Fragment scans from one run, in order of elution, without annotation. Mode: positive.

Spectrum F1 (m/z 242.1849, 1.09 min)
mz,intensity
84.083,12
86.099,21
98.976,100
112.075,18
113.105,15
140.002,11
141.102,57
152.146,19
197.162,11
225.158,59

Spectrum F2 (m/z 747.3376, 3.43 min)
mz,intensity
70.067,11
129.102,9
147.113,14
226.154,16
232.063,6
244.165,90
245.165,9
357.113,32
358.112,8
747.337,100

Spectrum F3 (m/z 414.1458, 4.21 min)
mz,intensity
211.088,5
223.086,19
350.092,36
351.095,8
365.116,6
366.122,11
368.102,32
382.123,5
383.128,100
384.132,18

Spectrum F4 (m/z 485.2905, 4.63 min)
mz,intensity
209.131,18
227.142,18
227.180,12
319.244,20
337.253,51
412.285,100
413.290,30
430.294,15
431.298,12
470.289,16

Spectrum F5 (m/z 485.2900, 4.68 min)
mz,intensity
158.082,13
199.147,13
213.164,12
227.142,18
319.243,22
337.252,62
338.257,19
412.285,100
413.286,34
470.289,13

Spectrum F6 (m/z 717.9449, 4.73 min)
mz,intensity
158.082,7
319.239,6
337.254,26
338.255,6
412.284,64
413.287,16
430.297,24
504.263,100
505.267,19
506.269,8

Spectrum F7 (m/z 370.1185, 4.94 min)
mz,intensity
162.055,44
174.055,100
175.058,20
197.070,94
198.075,14
209.071,79
210.071,8
352.106,22
368.172,7
370.121,20

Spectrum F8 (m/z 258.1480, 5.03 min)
mz,intensity
98.976,71
158.060,49
159.066,40
172.076,29
175.061,100
184.075,52
188.073,23
198.090,73
212.106,26
258.147,94

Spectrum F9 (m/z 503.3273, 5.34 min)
mz,intensity
242.154,10
243.156,2
244.169,100
245.172,16
246.176,3
260.164,82
261.168,15

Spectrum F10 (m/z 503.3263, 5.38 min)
mz,intensity
242.153,9
244.168,100
245.172,20
260.164,80
261.167,16

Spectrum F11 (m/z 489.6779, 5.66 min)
mz,intensity
268.096,31
305.081,14
314.086,14
319.097,31
328.101,29
333.112,100
334.113,14
342.117,77
343.120,10
489.678,17

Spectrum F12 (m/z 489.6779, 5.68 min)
mz,intensity
268.096,28
298.077,9
305.081,18
314.087,20
319.096,36
320.099,9
328.102,27
333.112,100
342.117,76
489.676,18

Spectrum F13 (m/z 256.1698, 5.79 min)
mz,intensity
146.060,15
159.067,100
172.075,51
173.083,17
175.063,34
184.075,54
185.082,30
186.054,77
188.071,9
256.169,70

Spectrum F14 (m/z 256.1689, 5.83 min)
mz,intensity
159.067,100
160.073,13
172.075,41
174.054,8
175.062,16
184.074,47
185.082,25
186.054,54
186.089,14
256.169,73

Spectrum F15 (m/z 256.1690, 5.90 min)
mz,intensity
146.060,18
159.068,100
172.076,51
175.063,25
184.074,59
185.083,51
186.054,82
186.090,13
198.092,10
256.169,58

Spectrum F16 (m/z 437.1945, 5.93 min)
mz,intensity
274.996,12
289.009,100
290.013,11
299.993,7
301.007,9
307.020,9
307.110,6
333.989,24
334.998,9
437.196,43

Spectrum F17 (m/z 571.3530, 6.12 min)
mz,intensity
125.027,6
153.127,11
209.085,6
270.184,11
274.127,5
286.180,100
286.955,8
287.184,26
299.215,12
300.196,18

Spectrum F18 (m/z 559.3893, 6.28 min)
mz,intensity
270.185,51
271.188,11
272.200,93
273.203,16
288.195,100
289.199,20
290.202,3
292.168,3

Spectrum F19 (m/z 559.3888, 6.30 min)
mz,intensity
270.184,57
271.188,11
272.200,86
273.204,15
288.195,100
289.199,18
292.165,3

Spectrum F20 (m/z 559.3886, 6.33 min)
mz,intensity
270.185,36
271.187,10
272.200,100
273.204,15
288.195,85
289.199,20
290.199,5
292.166,35
294.179,10
310.179,4

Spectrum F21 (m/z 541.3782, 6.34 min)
mz,intensity
270.185,94
271.187,21
272.200,100
273.204,15

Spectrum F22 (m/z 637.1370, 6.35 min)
mz,intensity
260.164,56
261.168,11
276.932,32
289.009,16
294.939,11
333.990,24
536.088,100
537.093,30
538.087,10
637.137,19

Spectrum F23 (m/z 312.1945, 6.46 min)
mz,intensity
158.061,12
159.068,17
172.076,9
175.063,8
184.075,100
185.081,42
198.093,11
210.093,7
268.101,8
312.196,32

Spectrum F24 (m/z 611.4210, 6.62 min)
mz,intensity
296.204,5
298.216,100
299.219,17
300.225,3
313.237,12
314.210,87
315.214,18

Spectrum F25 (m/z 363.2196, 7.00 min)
mz,intensity
71.086,5
73.029,14
77.007,5
85.101,3
105.000,100
106.003,3
106.998,3
177.020,12

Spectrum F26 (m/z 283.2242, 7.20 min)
mz,intensity
106.047,15
121.015,11
146.060,15
174.055,17
175.063,21
183.071,10
186.054,100
188.070,19
201.082,11
223.979,9

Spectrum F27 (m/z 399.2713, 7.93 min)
mz,intensity
98.985,6
101.065,8
163.112,5
232.066,6
235.250,6
243.163,6
286.140,5
311.301,8
365.086,5
399.272,100

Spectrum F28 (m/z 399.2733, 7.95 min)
mz,intensity
71.085,5
83.087,6
129.046,6
174.053,5
278.125,6
296.166,8
303.142,6
312.305,5
357.150,7
399.272,100

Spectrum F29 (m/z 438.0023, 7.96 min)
mz,intensity
227.945,8
232.063,12
238.062,9
238.152,7
274.993,8
289.011,100
290.013,19
291.007,9
333.989,25
335.987,10

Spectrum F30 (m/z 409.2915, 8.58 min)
mz,intensity
104.996,6
123.118,7
149.023,8
184.074,7
211.129,12
239.166,12
251.047,6
258.145,7
407.277,6
409.293,100

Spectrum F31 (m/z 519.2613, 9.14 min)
mz,intensity
98.099,3
218.751,7
232.065,4
294.095,4
307.116,4
329.165,4
364.178,4
438.225,3
506.359,4
519.261,100

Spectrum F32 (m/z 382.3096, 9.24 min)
mz,intensity
111.051,7
133.092,6
143.084,6
149.065,6
159.070,5
172.076,12
323.156,7
343.393,5
380.297,5
382.312,100

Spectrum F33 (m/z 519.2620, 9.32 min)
mz,intensity
148.059,2
163.153,2
232.068,3
258.149,3
260.164,5
364.177,4
463.295,3
479.273,10
480.284,3
519.261,100

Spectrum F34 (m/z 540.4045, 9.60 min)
mz,intensity
153.125,5
258.150,5
260.163,100
261.168,16
283.280,5
441.216,10
497.275,47
498.282,29
499.290,6
540.403,7

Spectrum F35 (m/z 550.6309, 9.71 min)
mz,intensity
124.087,2
270.182,3
272.166,3
272.196,2
298.347,4
307.107,3
363.177,4
509.285,4
548.207,2
550.629,100

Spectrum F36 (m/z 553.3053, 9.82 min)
mz,intensity
274.179,4
363.170,5
363.250,5
381.257,12
382.269,5
511.297,4
550.631,8
551.392,37
551.633,42
553.305,100

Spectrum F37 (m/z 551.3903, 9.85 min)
mz,intensity
183.100,7
211.133,10
286.177,7
363.169,19
363.251,7
364.258,9
381.258,31
382.268,10
419.232,10
551.392,100

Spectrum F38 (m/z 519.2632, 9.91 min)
mz,intensity
125.082,2
195.098,3
258.146,2
260.165,4
347.178,2
363.169,5
364.187,2
379.250,2
517.375,4
519.260,100

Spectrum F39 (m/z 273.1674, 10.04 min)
mz,intensity
146.058,22
175.063,76
176.069,8
177.080,7
187.055,17
188.075,9
201.080,8
231.140,11
232.057,20
273.166,100

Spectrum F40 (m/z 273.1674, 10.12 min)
mz,intensity
106.071,8
123.081,10
135.114,11
173.084,8
175.066,21
176.066,15
186.055,8
187.057,14
188.069,12
273.166,100

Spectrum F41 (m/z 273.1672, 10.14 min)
mz,intensity
109.100,14
139.113,22
149.130,13
157.059,17
158.055,15
172.073,14
174.057,13
175.064,96
232.064,46
273.166,100

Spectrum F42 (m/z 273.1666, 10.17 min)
mz,intensity
146.068,11
147.069,13
159.067,18
172.079,15
175.061,41
176.072,9
186.058,19
188.069,23
232.062,10
273.168,100

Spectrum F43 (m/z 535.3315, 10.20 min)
mz,intensity
251.045,19
282.277,10
307.107,40
308.112,10
363.171,100
364.175,27
419.234,30
420.237,7
475.297,7
497.280,35

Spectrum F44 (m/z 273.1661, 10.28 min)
mz,intensity
134.060,7
149.097,5
170.966,5
175.062,36
186.056,6
187.057,5
188.069,12
255.178,9
273.166,100

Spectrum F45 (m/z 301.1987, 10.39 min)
mz,intensity
97.066,11
137.092,5
146.064,9
146.094,5
157.093,7
186.061,7
212.103,6
255.158,6
258.283,7
301.199,100

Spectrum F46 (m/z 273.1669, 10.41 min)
mz,intensity
128.062,7
146.058,7
147.066,7
172.075,5
174.053,6
175.061,43
176.059,6
187.054,5
214.088,7
273.166,100

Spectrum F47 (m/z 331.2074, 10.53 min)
mz,intensity
93.071,7
95.051,6
114.094,11
137.131,7
176.074,7
193.158,6
257.085,5
306.195,6
329.230,10
331.207,100

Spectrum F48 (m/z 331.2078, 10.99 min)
mz,intensity
91.051,5
126.075,4
136.051,6
165.050,5
240.267,10
328.341,6
329.196,6
331.207,100

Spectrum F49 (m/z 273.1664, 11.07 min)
mz,intensity
105.034,5
142.077,7
146.062,6
159.072,8
175.063,13
186.057,6
189.073,5
232.056,8
273.166,100

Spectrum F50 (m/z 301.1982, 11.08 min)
mz,intensity
115.039,5
130.087,4
187.229,4
189.075,4
255.155,6
256.162,5
301.197,100

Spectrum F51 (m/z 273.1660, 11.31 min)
mz,intensity
95.086,6
159.064,9
160.066,6
174.051,5
175.063,8
176.067,10
189.075,5
232.065,12
260.138,5
273.166,100

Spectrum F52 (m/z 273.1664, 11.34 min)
mz,intensity
104.070,5
123.121,6
147.069,5
175.062,13
176.072,5
232.060,4
273.168,100

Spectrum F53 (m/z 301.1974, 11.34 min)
mz,intensity
95.051,5
117.070,8
130.062,5
133.029,5
157.083,6
159.121,11
186.061,8
188.070,5
267.269,5
301.197,100

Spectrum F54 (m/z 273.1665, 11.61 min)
mz,intensity
108.076,5
135.079,6
171.153,5
175.059,17
184.103,5
186.056,5
232.061,8
240.998,6
273.166,100

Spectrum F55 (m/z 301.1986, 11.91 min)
mz,intensity
83.086,7
108.083,8
117.071,12
118.073,8
120.069,8
159.116,6
197.115,6
243.122,6
255.161,10
301.196,100

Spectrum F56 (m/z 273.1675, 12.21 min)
mz,intensity
97.068,5
123.114,4
144.995,4
172.075,4
190.088,4
232.060,12
235.253,4
273.166,100

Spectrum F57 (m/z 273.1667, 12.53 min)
mz,intensity
87.978,14
95.052,7
132.987,8
144.991,15
159.064,8
175.062,5
217.080,5
232.061,100
233.063,7
273.165,86

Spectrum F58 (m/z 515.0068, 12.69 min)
mz,intensity
104.992,58
186.994,100
187.997,5
268.997,50
270.001,4

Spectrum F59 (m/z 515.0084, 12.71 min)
mz,intensity
104.992,56
186.994,100
187.998,4
268.998,52
270.002,4

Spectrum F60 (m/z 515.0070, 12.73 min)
mz,intensity
104.992,70
105.996,2
186.994,100
187.998,7
268.997,49
270.001,3

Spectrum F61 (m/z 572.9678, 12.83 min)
mz,intensity
104.992,43
162.052,8
162.954,7
164.030,31
167.008,8
186.995,100
228.984,11
244.953,51
246.950,20
268.997,64

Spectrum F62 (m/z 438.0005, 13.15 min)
mz,intensity
105.078,10
118.973,7
130.094,11
191.970,10
215.889,8
274.992,16
276.932,12
289.009,100
307.015,10
333.990,50

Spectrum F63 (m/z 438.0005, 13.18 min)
mz,intensity
289.010,100
290.013,19
291.007,8
300.001,14
301.009,18
301.135,8
307.017,15
322.995,9
333.987,32
393.725,8

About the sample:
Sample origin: Pseudomonas aeruginosa
MS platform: impact
Run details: strain: PAO1; setting: static 24-well plate, 37 C; medium: LB; time: 72 h
Project: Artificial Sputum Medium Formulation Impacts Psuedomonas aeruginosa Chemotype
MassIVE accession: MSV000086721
